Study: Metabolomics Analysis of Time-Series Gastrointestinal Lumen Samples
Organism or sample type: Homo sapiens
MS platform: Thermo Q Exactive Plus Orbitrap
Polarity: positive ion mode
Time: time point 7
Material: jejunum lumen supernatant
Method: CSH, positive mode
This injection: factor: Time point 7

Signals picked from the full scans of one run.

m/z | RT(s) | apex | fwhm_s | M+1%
736.5663 | 308 | 2.3e5 | 2 | 74
189.6449 | 308 | 1.3e5 | 4 | -
1011.5256 | 308 | 1.3e5 | 2 | -
1165.8561 | 308 | 1.2e5 | 3 | 221
755.5496 | 308 | 6.2e5 | 6 | -
1434.1790 | 308 | 6.0e5 | 3 | 80
1131.8629 | 308 | 4.6e5 | 3 | 105
179.6457 | 308 | 4.5e5 | 4 | -
1497.1391 | 308 | 4.4e5 | 3 | 95
808.0649 | 308 | 4.0e5 | 5 | -
768.5553 | 308 | 3.3e5 | 4 | 66
179.6508 | 308 | 2.9e5 | 4 | -
1118.3586 | 308 | 2.7e5 | 3 | 110
198.1776 | 308 | 2.5e5 | 3 | -
1524.1502 | 308 | 2.3e5 | 2 | 92
184.8904 | 308 | 2.3e5 | 5 | -
1456.6610 | 308 | 2.1e5 | 2 | 64
729.0840 | 308 | 2.1e5 | 2 | -
1126.8479 | 308 | 2.1e5 | 3 | 135
1475.1557 | 308 | 1.9e5 | 2 | 110
1200.3534 | 308 | 1.9e5 | 2 | -
196.1810 | 308 | 1.8e5 | 8 | -
870.5374 | 308 | 1.7e5 | 3 | -
189.6396 | 308 | 1.7e5 | 4 | -
943.5390 | 308 | 1.7e5 | 6 | 31
757.5541 | 308 | 1.5e5 | 3 | -
125.0003 | 308 | 1.3e5 | 4 | -
184.8955 | 308 | 1.3e5 | 4 | -
144.9828 | 308 | 1.2e5 | 3 | -
214.1448 | 309 | 4.8e5 | 3 | -
802.5496 | 309 | 3.2e5 | 5 | 53
804.5532 | 309 | 2.1e5 | 10 | 34
798.5371 | 309 | 2.0e5 | 5 | -
773.5693 | 309 | 5.0e5 | 4 | 113
841.5579 | 309 | 3.1e5 | 4 | 97
623.3888 | 309 | 2.0e5 | 4 | 35
801.5460 | 309 | 1.4e5 | 3 | -
140.9978 | 309 | 1.0e5 | 14 | -
135.1021 | 309 | 6.4e5 | 12 | -
184.0741 | 309 | 6.2e5 | 4 | -
756.5534 | 309 | 3.6e5 | 6 | -
766.5555 | 309 | 2.4e5 | 3 | -
717.9416 | 309 | 2.3e5 | 4 | -
728.5824 | 309 | 2.1e5 | 4 | -
838.5492 | 309 | 2.0e5 | 3 | -
350.2951 | 309 | 2.0e5 | 2 | -
775.6472 | 309 | 1.9e5 | 2 | -
717.2278 | 309 | 1.9e5 | 4 | -
876.0526 | 309 | 1.7e5 | 3 | 154
536.5055 | 309 | 1.4e5 | 3 | -
1099.8732 | 309 | 1.2e5 | 3 | -
383.3683 | 310 | 3.5e5 | 4 | -
893.5367 | 310 | 1.2e5 | 5 | -
797.5337 | 310 | 3.9e5 | 6 | -
803.5498 | 310 | 1.9e5 | 5 | -
836.5430 | 310 | 1.7e5 | 3 | 39
806.5704 | 310 | 1.4e5 | 4 | -
875.5514 | 311 | 4.9e5 | 6 | -
724.5089 | 311 | 1.5e5 | 4 | -
435.3235 | 311 | 5.8e5 | 17 | 41
422.3282 | 311 | 1.4e5 | 2 | -
359.3282 | 311 | 1.1e5 | 6 | -
214.0313 | 312 | 6.5e5 | 4 | -
413.3793 | 312 | 6.4e5 | 3 | 35
449.3391 | 312 | 2.9e5 | 4 | -
214.1434 | 312 | 2.5e5 | 3 | -
865.5229 | 312 | 1.6e5 | 5 | -
416.3752 | 312 | 1.3e5 | 8 | -
721.5603 | 312 | 1.3e5 | 4 | -
158.0352 | 312 | 1.2e5 | 26 | -
1011.5258 | 312 | 1.1e5 | 2 | -
554.5167 | 312 | 9.9e4 | 3 | -
131.1629 | 312 | 6.1e5 | 26 | -
720.5571 | 313 | 2.4e5 | 5 | -
652.4520 | 314 | 4.2e5 | 4 | 42
607.3936 | 314 | 3.2e5 | 4 | 56
415.2741 | 314 | 2.0e5 | 15 | -
624.4202 | 314 | 1.8e5 | 3 | -
694.4989 | 315 | 5.2e5 | 4 | 53
708.5142 | 315 | 4.6e5 | 4 | 57
687.5618 | 315 | 2.8e5 | 3 | 35
673.5458 | 315 | 2.5e5 | 3 | 40
629.3759 | 315 | 1.8e5 | 3 | 43
631.4993 | 315 | 1.7e5 | 3 | 59
509.5063 | 315 | 1.4e5 | 4 | -
138.0919 | 315 | 1.1e5 | 4 | -
586.4406 | 315 | 2.8e5 | 3 | 51
198.1775 | 315 | 2.7e5 | 19 | -
214.1430 | 315 | 1.9e5 | 3 | -
258.1508 | 315 | 1.0e5 | 12 | -
318.2418 | 316 | 1.9e5 | 20 | -
196.1621 | 316 | 1.3e5 | 7 | -
130.1618 | 316 | 1.2e5 | 11 | -
237.0773 | 316 | 1.3e5 | 5 | -
158.0366 | 316 | 1.1e5 | 2 | -
140.9977 | 316 | 1.0e5 | 5 | -
214.0363 | 317 | 5.3e5 | 6 | -
747.5756 | 317 | 2.0e5 | 5 | -
196.1809 | 317 | 1.8e5 | 5 | -
198.1964 | 317 | 1.4e5 | 5 | -
554.5166 | 318 | 1.4e5 | 4 | 20
746.5725 | 318 | 4.3e5 | 5 | -
806.5705 | 318 | 2.1e5 | 5 | -
576.4988 | 318 | 1.6e5 | 5 | 29
640.5904 | 319 | 1.6e5 | 5 | 59
159.0272 | 319 | 1.3e5 | 33 | -
158.0198 | 319 | 1.1e5 | 7 | -
874.5579 | 319 | 1.1e5 | 3 | -
131.1634 | 320 | 6.2e5 | 2 | -
430.3820 | 320 | 4.5e5 | 4 | 36
430.2454 | 320 | 1.5e5 | 8 | -
452.3644 | 320 | 1.5e5 | 5 | -
210.0592 | 320 | 1.1e5 | 4 | -
180.1026 | 320 | 1.3e5 | 26 | -
414.8700 | 320 | 1.2e5 | 12 | -
284.9113 | 320 | 1.1e5 | 4 | -
215.1058 | 320 | 9.4e4 | 3 | -
214.1505 | 321 | 4.5e5 | 3 | -
214.1096 | 321 | 2.6e5 | 17 | -
352.8991 | 321 | 2.7e5 | 18 | -
196.1597 | 321 | 1.8e5 | 2 | -
213.2330 | 321 | 9.9e4 | 4 | -
131.1629 | 322 | 6.4e5 | 6 | -
420.8867 | 322 | 3.0e5 | 16 | -
546.4879 | 322 | 2.0e5 | 5 | -
466.8870 | 322 | 1.6e5 | 16 | -
214.1171 | 322 | 1.1e5 | 6 | -
429.2418 | 323 | 5.6e5 | 12 | -
220.9352 | 323 | 2.4e5 | 20 | -
346.8823 | 323 | 1.6e5 | 10 | -
213.2289 | 323 | 1.6e5 | 4 | -
803.5464 | 323 | 1.5e5 | 6 | -
214.9577 | 323 | 1.5e5 | 9 | -
598.8506 | 323 | 1.2e5 | 7 | -
141.1393 | 323 | 9.8e4 | 4 | -
320.2575 | 323 | 3.1e5 | 20 | -
540.8916 | 323 | 2.1e5 | 18 | -
524.5058 | 323 | 1.4e5 | 5 | -
173.0793 | 323 | 1.2e5 | 2 | -
530.8626 | 323 | 1.1e5 | 8 | -
214.0306 | 324 | 6.0e5 | 9 | -
252.0468 | 324 | 1.4e5 | 11 | -
196.1622 | 324 | 1.3e5 | 9 | -
422.8836 | 324 | 1.0e5 | 7 | -
214.1444 | 324 | 4.6e5 | 2 | -
142.0044 | 324 | 3.3e5 | 20 | -
196.1196 | 324 | 1.2e5 | 4 | -
396.4216 | 324 | 1.2e5 | 3 | -
304.2625 | 324 | 1.0e5 | 2 | -
576.4994 | 324 | 2.0e5 | 2 | 18
608.8794 | 324 | 1.8e5 | 16 | -
620.5256 | 324 | 1.5e5 | 3 | -
492.8864 | 324 | 9.8e4 | 6 | -
243.9426 | 324 | 9.6e4 | 12 | -
456.8581 | 324 | 9.6e4 | 11 | -
356.9108 | 325 | 2.8e5 | 18 | -
138.1283 | 325 | 1.4e5 | 4 | -
362.9277 | 325 | 5.1e5 | 17 | -
301.1957 | 325 | 2.0e5 | 20 | -
536.5060 | 325 | 1.9e5 | 4 | -
554.5167 | 325 | 1.8e5 | 3 | -
198.2367 | 325 | 1.0e5 | 11 | -
196.2203 | 325 | 1.0e5 | 10 | -
354.8962 | 325 | 9.9e4 | 6 | -
605.5530 | 326 | 6.3e5 | 3 | 39
216.9235 | 326 | 5.1e5 | 19 | -
399.3913 | 326 | 3.8e5 | 4 | -
882.6115 | 326 | 3.5e5 | 3 | 54
758.5730 | 326 | 3.4e5 | 4 | 47
768.5946 | 326 | 2.8e5 | 3 | 49
746.6164 | 326 | 2.6e5 | 2 | 47
225.2102 | 326 | 2.3e5 | 17 | -
865.5842 | 326 | 2.3e5 | 4 | -
140.0688 | 326 | 2.2e5 | 6 | -
278.8945 | 326 | 1.8e5 | 18 | -
887.5659 | 326 | 1.8e5 | 3 | -
211.1945 | 326 | 1.2e5 | 17 | -
414.4110 | 326 | 1.0e5 | 4 | -
288.9232 | 326 | 5.8e5 | 19 | -
488.8746 | 326 | 1.8e5 | 16 | -
811.6074 | 326 | 1.3e5 | 3 | -
448.3520 | 326 | 1.2e5 | 4 | -
215.1059 | 326 | 9.9e4 | 3 | -
158.9647 | 327 | 2.6e5 | 19 | -
196.1808 | 327 | 1.8e5 | 4 | -
218.9207 | 327 | 1.7e5 | 17 | -
217.1057 | 327 | 1.4e5 | 12 | -
214.0646 | 327 | 1.1e5 | 6 | -
524.8459 | 327 | 1.1e5 | 5 | -
498.9035 | 327 | 1.0e5 | 3 | -
472.9041 | 327 | 2.7e5 | 17 | -
294.9401 | 327 | 2.6e5 | 17 | -
424.8984 | 327 | 2.2e5 | 16 | -
534.8747 | 327 | 1.8e5 | 15 | -
198.1969 | 327 | 1.3e5 | 5 | -
159.0273 | 327 | 1.2e5 | 12 | -
410.8580 | 327 | 1.1e5 | 3 | -
282.2804 | 328 | 4.3e5 | 12 | -
773.5921 | 328 | 3.2e5 | 4 | 24
810.6047 | 328 | 2.8e5 | 4 | -
698.5750 | 328 | 2.3e5 | 3 | 59
520.4383 | 328 | 2.0e5 | 5 | -
744.6009 | 328 | 1.9e5 | 2 | 22
570.5481 | 328 | 1.8e5 | 3 | 46
416.3177 | 328 | 1.7e5 | 3 | -
794.6094 | 328 | 1.4e5 | 3 | -
398.8991 | 328 | 1.3e5 | 16 | -
334.2366 | 328 | 1.2e5 | 4 | -
339.3464 | 328 | 1.2e5 | 3 | -
214.1062 | 328 | 4.3e5 | 38 | -
239.2257 | 328 | 1.5e5 | 11 | -
430.9154 | 329 | 5.5e5 | 18 | -
336.2523 | 329 | 1.5e5 | 19 | -
218.0853 | 329 | 1.2e5 | 11 | -
196.1602 | 330 | 1.5e5 | 11 | -
460.2713 | 330 | 1.0e5 | 7 | -
863.5040 | 330 | 5.7e5 | 6 | 51
438.3500 | 330 | 3.2e5 | 17 | -
931.4908 | 330 | 3.0e5 | 3 | -
757.5580 | 330 | 2.4e5 | 5 | -
450.3596 | 330 | 2.1e5 | 7 | -
853.4755 | 330 | 2.0e5 | 2 | -
422.3282 | 330 | 1.7e5 | 6 | -
753.5911 | 330 | 1.4e5 | 1 | -
548.4696 | 330 | 1.4e5 | 6 | -
385.3806 | 330 | 1.4e5 | 8 | -
315.2113 | 330 | 1.3e5 | 6 | -
857.4872 | 330 | 1.2e5 | 5 | -
291.2443 | 330 | 1.2e5 | 5 | -
142.1596 | 330 | 1.2e5 | 6 | -
999.4787 | 330 | 1.1e5 | 2 | -
187.1270 | 330 | 9.9e4 | 8 | -
131.1629 | 331 | 6.4e5 | 11 | -
343.3333 | 331 | 3.7e5 | 13 | -
281.2682 | 331 | 1.6e5 | 4 | -
834.6047 | 331 | 1.4e5 | 6 | -
383.3649 | 331 | 1.3e5 | 6 | -
197.1683 | 331 | 1.3e5 | 23 | -
140.9980 | 331 | 1.2e5 | 18 | -
302.3066 | 331 | 9.9e4 | 6 | -
357.3126 | 331 | 9.8e4 | 12 | -
232.1150 | 331 | 9.5e4 | 16 | -
465.3786 | 331 | 2.7e5 | 23 | -
214.1130 | 331 | 2.3e5 | 8 | -
304.1768 | 331 | 1.2e5 | 2 | -
534.4537 | 331 | 1.1e5 | 4 | -
278.2491 | 331 | 1.1e5 | 7 | -
1216.2742 | 331 | 1.0e5 | 4 | -
778.6094 | 331 | 9.8e4 | 2 | -
214.0315 | 332 | 6.0e5 | 5 | -
236.1686 | 332 | 5.7e5 | 5 | -
214.0713 | 332 | 3.0e5 | 7 | -
1568.0396 | 332 | 2.5e5 | 3 | 83
480.3974 | 332 | 2.5e5 | 15 | -
795.5849 | 332 | 2.4e5 | 3 | -
824.6419 | 332 | 1.9e5 | 2 | -
312.2546 | 332 | 1.1e5 | 5 | -
556.5321 | 332 | 1.1e5 | 4 | -
756.5545 | 332 | 6.4e5 | 5 | -
1524.0770 | 332 | 4.3e5 | 3 | 113
1546.0594 | 332 | 3.1e5 | 3 | 91
200.0746 | 332 | 3.0e5 | 139 | -
144.8815 | 332 | 3.0e5 | 4 | -
192.1399 | 332 | 2.5e5 | 4 | -
359.3283 | 332 | 2.4e5 | 6 | -
1519.1205 | 332 | 2.4e5 | 2 | 95
1192.8067 | 332 | 2.2e5 | 2 | 65
144.8850 | 332 | 1.8e5 | 3 | -
1220.8349 | 332 | 1.7e5 | 2 | -
327.2911 | 332 | 1.7e5 | 4 | -
192.1463 | 332 | 1.6e5 | 5 | -
481.2946 | 332 | 1.5e5 | 2 | -
294.2441 | 332 | 1.4e5 | 10 | -
1182.7818 | 332 | 1.4e5 | 4 | -
145.1325 | 332 | 1.2e5 | 3 | -
401.3754 | 332 | 1.2e5 | 4 | -
192.3922 | 332 | 1.1e5 | 4 | -
183.6401 | 332 | 1.0e5 | 3 | -
493.4460 | 333 | 6.4e5 | 4 | -
159.0270 | 333 | 1.3e5 | 4 | -
139.1235 | 333 | 6.5e5 | 27 | -
279.1603 | 333 | 2.8e5 | 14 | -
576.5374 | 333 | 1.5e5 | 3 | -
562.5219 | 334 | 1.5e5 | 3 | -
304.1820 | 334 | 1.1e5 | 3 | -
419.3539 | 334 | 1.1e5 | 3 | -
241.1746 | 334 | 2.4e5 | 18 | -
1235.8469 | 334 | 1.1e5 | 4 | -
199.1836 | 334 | 1.1e5 | 5 | -
475.4162 | 335 | 3.0e5 | 4 | 42
1221.8329 | 335 | 2.2e5 | 4 | -
1264.8996 | 335 | 1.8e5 | 2 | -
196.1799 | 335 | 1.6e5 | 11 | -
932.4957 | 335 | 1.5e5 | 4 | -
1278.9172 | 335 | 1.4e5 | 2 | -
190.3944 | 335 | 1.4e5 | 5 | -
1511.1314 | 335 | 1.4e5 | 3 | -
184.0741 | 335 | 1.3e5 | 3 | -
178.1345 | 335 | 1.2e5 | 5 | -
190.1435 | 335 | 3.1e5 | 6 | -
341.3178 | 335 | 2.5e5 | 12 | -
172.2066 | 335 | 2.2e5 | 22 | -
350.2555 | 335 | 2.1e5 | 19 | -
190.1489 | 335 | 2.0e5 | 6 | -
804.6260 | 335 | 1.9e5 | 3 | -
513.3724 | 335 | 1.8e5 | 3 | -
298.2753 | 335 | 1.4e5 | 4 | -
190.3996 | 335 | 1.0e5 | 5 | -
1199.7787 | 336 | 6.2e5 | 4 | 96
497.3984 | 336 | 2.8e5 | 4 | 43
818.6416 | 336 | 2.5e5 | 3 | 23
840.5290 | 336 | 2.1e5 | 5 | 69
436.3287 | 336 | 1.9e5 | 9 | -
798.5439 | 336 | 1.8e5 | 4 | 29
214.0657 | 336 | 1.7e5 | 10 | -
183.1944 | 336 | 1.2e5 | 4 | -
919.5495 | 336 | 1.1e5 | 4 | -
823.5390 | 336 | 1.0e5 | 2 | -
1215.7530 | 337 | 2.3e5 | 4 | 99
783.0719 | 337 | 1.8e5 | 3 | -
214.1164 | 337 | 1.7e5 | 6 | -
135.1021 | 337 | 6.2e5 | 21 | -
918.5455 | 337 | 1.7e5 | 5 | -
159.0271 | 337 | 1.3e5 | 3 | -
449.3392 | 338 | 2.9e5 | 16 | 19
214.0679 | 338 | 1.9e5 | 4 | -
196.2212 | 338 | 1.1e5 | 5 | -
214.1095 | 338 | 2.7e5 | 11 | -
810.6053 | 339 | 2.7e5 | 5 | -
198.1774 | 339 | 2.7e5 | 3 | -
746.5724 | 339 | 1.4e5 | 4 | -
159.0270 | 339 | 1.1e5 | 2 | -
135.1021 | 340 | 6.2e5 | 4 | -
566.4826 | 340 | 3.0e5 | 4 | 47
122.0969 | 340 | 1.1e5 | 4 | -
209.2020 | 340 | 9.8e4 | 15 | -
811.6081 | 341 | 1.1e5 | 4 | -
301.1492 | 341 | 9.8e4 | 2 | -
522.5992 | 342 | 1.6e5 | 6 | 30
563.4697 | 342 | 2.6e5 | 3 | 46
808.5859 | 342 | 1.5e5 | 9 | -
366.3744 | 342 | 1.2e5 | 7 | -
788.6107 | 342 | 3.0e5 | 9 | -
415.2741 | 342 | 2.5e5 | 24 | -
950.7818 | 342 | 1.6e5 | 4 | 59
639.6427 | 342 | 1.6e5 | 3 | 46
585.4514 | 342 | 1.6e5 | 3 | -
608.5282 | 342 | 1.5e5 | 3 | -
576.4774 | 342 | 1.5e5 | 4 | -
650.5747 | 342 | 1.1e5 | 3 | -
214.1503 | 343 | 5.2e5 | 2 | -
158.1909 | 343 | 1.4e5 | 10 | -
733.6252 | 343 | 1.1e5 | 3 | -
215.1058 | 343 | 1.1e5 | 9 | -
228.1057 | 343 | 2.6e5 | 167 | -
196.1807 | 343 | 1.8e5 | 12 | -
198.1967 | 343 | 1.4e5 | 9 | -
524.8454 | 343 | 1.1e5 | 2 | -
625.6266 | 344 | 1.6e5 | 3 | -
198.1776 | 345 | 3.2e5 | 21 | -
213.2284 | 345 | 1.5e5 | 12 | -
809.5892 | 345 | 1.1e5 | 5 | -
142.9968 | 345 | 3.2e5 | 219 | -
412.8552 | 346 | 1.0e5 | 2 | -
214.0713 | 346 | 3.0e5 | 20 | -
748.5883 | 346 | 2.4e5 | 5 | 38
424.8984 | 346 | 2.0e5 | 23 | -
140.9979 | 347 | 1.1e5 | 13 | -
213.2329 | 347 | 1.0e5 | 3 | -
214.9527 | 347 | 1.0e5 | 4 | -
214.1163 | 347 | 1.0e5 | 3 | -
469.3307 | 347 | 1.0e5 | 7 | -
186.2225 | 347 | 1.3e5 | 17 | -
124.0874 | 347 | 1.0e5 | 3 | -
188.0549 | 348 | 3.2e5 | 150 | -
214.0607 | 348 | 1.2e5 | 3 | -
356.9108 | 348 | 2.8e5 | 25 | -
196.1802 | 348 | 1.6e5 | 13 | -
198.1967 | 348 | 1.4e5 | 5 | -
422.8838 | 348 | 1.1e5 | 3 | -
410.8577 | 348 | 1.1e5 | 5 | -
196.2194 | 348 | 1.0e5 | 5 | -
214.1492 | 349 | 6.3e5 | 7 | -
187.0624 | 349 | 3.2e5 | 52 | -
586.5193 | 349 | 1.0e5 | 3 | -
420.8866 | 349 | 2.8e5 | 22 | -
218.9207 | 349 | 1.8e5 | 19 | -
139.1235 | 350 | 6.1e5 | 26 | -
472.9039 | 350 | 2.9e5 | 24 | -
225.2101 | 350 | 2.5e5 | 25 | -
220.9351 | 350 | 2.4e5 | 24 | -
534.8747 | 350 | 1.9e5 | 21 | -
745.6246 | 350 | 1.7e5 | 4 | -
804.5503 | 350 | 1.6e5 | 13 | -
167.1549 | 350 | 1.2e5 | 3 | -
524.8457 | 350 | 1.1e5 | 5 | -
159.0272 | 350 | 1.2e5 | 15 | -
284.9115 | 351 | 9.7e4 | 5 | -
604.5311 | 351 | 1.0e5 | 7 | -
675.4563 | 352 | 2.5e5 | 4 | -
